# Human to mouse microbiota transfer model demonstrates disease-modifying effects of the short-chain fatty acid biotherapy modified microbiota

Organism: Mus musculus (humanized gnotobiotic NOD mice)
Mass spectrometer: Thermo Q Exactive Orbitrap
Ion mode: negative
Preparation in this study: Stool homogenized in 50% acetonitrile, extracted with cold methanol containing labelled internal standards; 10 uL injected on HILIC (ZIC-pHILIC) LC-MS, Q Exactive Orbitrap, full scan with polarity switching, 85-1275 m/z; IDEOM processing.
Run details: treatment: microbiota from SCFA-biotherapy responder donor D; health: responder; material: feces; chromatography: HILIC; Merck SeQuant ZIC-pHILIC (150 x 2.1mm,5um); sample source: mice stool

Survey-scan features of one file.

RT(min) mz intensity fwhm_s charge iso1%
11.16 259.0707 4.7e5 13 - -
11.16 296.0995 3.5e5 24 - -
11.16 225.0380 3.4e5 14 - -
11.18 327.1556 3.4e5 53 - -
11.19 184.0611 1.9e6 17 - -
11.19 89.0241 1.3e6 27 - -
11.19 246.0616 1.3e6 13 - -
11.19 166.0543 1.3e6 217 - -
11.19 197.0123 1.1e6 17 - -
11.19 323.1237 7.2e5 17 - -
11.19 123.0556 6.3e5 12 - -
11.19 455.0962 6.2e5 15 - -
11.19 265.0929 5.9e5 32 - -
11.19 325.0983 5.1e5 21 - -
11.19 172.0249 3.5e5 19 - -
11.21 202.0177 2.7e6 16 - -
11.21 309.1066 2.7e6 18 1 15
11.21 179.0821 1.0e6 16 - -
11.21 191.0823 9.4e5 18 - -
11.21 197.0929 7.1e5 18 - -
11.21 285.0611 6.4e5 40 - -
11.21 343.1261 4.0e5 26 - -
11.21 177.5694 3.7e5 15 - -
11.21 292.0823 3.5e5 31 - -
11.22 239.1035 1.7e6 17 1 13
11.22 273.0612 1.6e6 39 - -
11.22 269.1140 1.1e6 28 - -
11.22 351.1554 5.4e5 31 - -
11.22 189.0768 5.1e5 31 - -
11.22 427.1384 4.3e5 11 - -
11.22 217.1188 3.4e5 20 - -
11.24 139.0069 3.1e6 15 - -
11.24 233.0776 8.3e5 22 - -
11.24 189.0331 6.3e5 11 - -
11.24 152.0021 4.5e5 16 - -
11.24 401.0742 4.0e5 16 - -
11.24 212.0671 3.5e5 24 - -
11.25 122.9755 2.2e6 14 - -
11.25 102.0195 7.9e5 18 - -
11.25 487.3045 6.4e5 24 - -
11.25 470.1874 5.6e5 26 - -
11.25 222.0979 5.6e5 16 - -
11.25 152.0356 5.1e5 14 - -
11.25 324.1050 3.5e5 21 - -
11.27 281.1141 2.1e6 36 1 15
11.27 446.1772 2.1e6 15 1 19
11.27 219.0508 1.2e6 24 - -
11.27 188.0562 8.0e5 32 - -
11.27 184.0249 6.6e5 19 - -
11.27 275.0887 5.7e5 48 - -
11.27 118.9418 5.4e5 15 - -
11.27 359.1574 4.1e5 18 - -
11.27 158.0352 3.7e5 13 - -
11.27 96.9599 3.6e5 13 - -
11.27 140.0535 3.5e5 13 - -
11.27 426.1620 3.4e5 41 - -
11.28 93.0450 1.3e6 13 - -
11.28 180.0276 1.2e6 17 - -
11.28 319.0604 1.1e6 17 - -
11.28 413.1679 9.5e5 24 1 30
11.28 242.0279 4.8e5 17 - -
11.28 397.1859 4.3e5 14 - -
11.28 156.0777 3.8e5 15 - -
11.28 165.0766 3.5e5 27 - -
11.30 333.0951 5.8e5 15 - -
11.30 181.0175 5.4e5 14 - -
11.30 170.5616 3.8e5 24 - -
11.31 189.0879 1.1e6 21 - -
11.31 421.1341 6.7e5 28 - -
11.31 159.0664 5.6e5 30 - -
11.31 196.0282 3.6e5 11 - -
11.33 449.1290 1.6e6 19 1 26
11.33 320.0982 7.3e5 24 - -
11.33 210.0769 6.2e5 22 - -
11.33 293.0878 5.3e5 53 - -
11.33 150.0395 3.6e5 10 - -
11.33 273.0803 3.2e5 13 - -
11.35 176.0021 8.0e5 15 - -
11.35 214.0829 6.2e5 34 - -
11.35 365.1349 5.0e5 18 - -
11.35 310.0933 4.4e5 37 - -
11.35 154.0572 3.9e5 15 - -
11.35 171.0660 3.8e5 31 - -
11.36 294.0636 3.9e5 19 - -
11.36 372.1409 3.3e5 50 - -
11.38 343.1136 3.8e5 13 - -
11.38 215.0668 3.6e5 56 - -
11.39 300.1202 2.3e6 28 - -
11.39 355.1006 4.0e5 10 - -
11.39 499.1649 3.2e5 25 - -
11.41 282.0286 1.1e6 15 - -
11.41 257.0661 1.1e6 22 - -
11.41 219.0872 5.3e5 34 - -
11.41 332.1462 3.4e5 68 - -
11.41 141.0192 3.3e5 43 - -
11.42 278.1239 6.5e5 32 - -
11.42 193.0170 4.9e5 14 - -
11.42 364.1177 3.5e5 17 - -
11.44 184.0726 3.9e5 14 - -
11.44 346.0954 3.6e5 18 - -
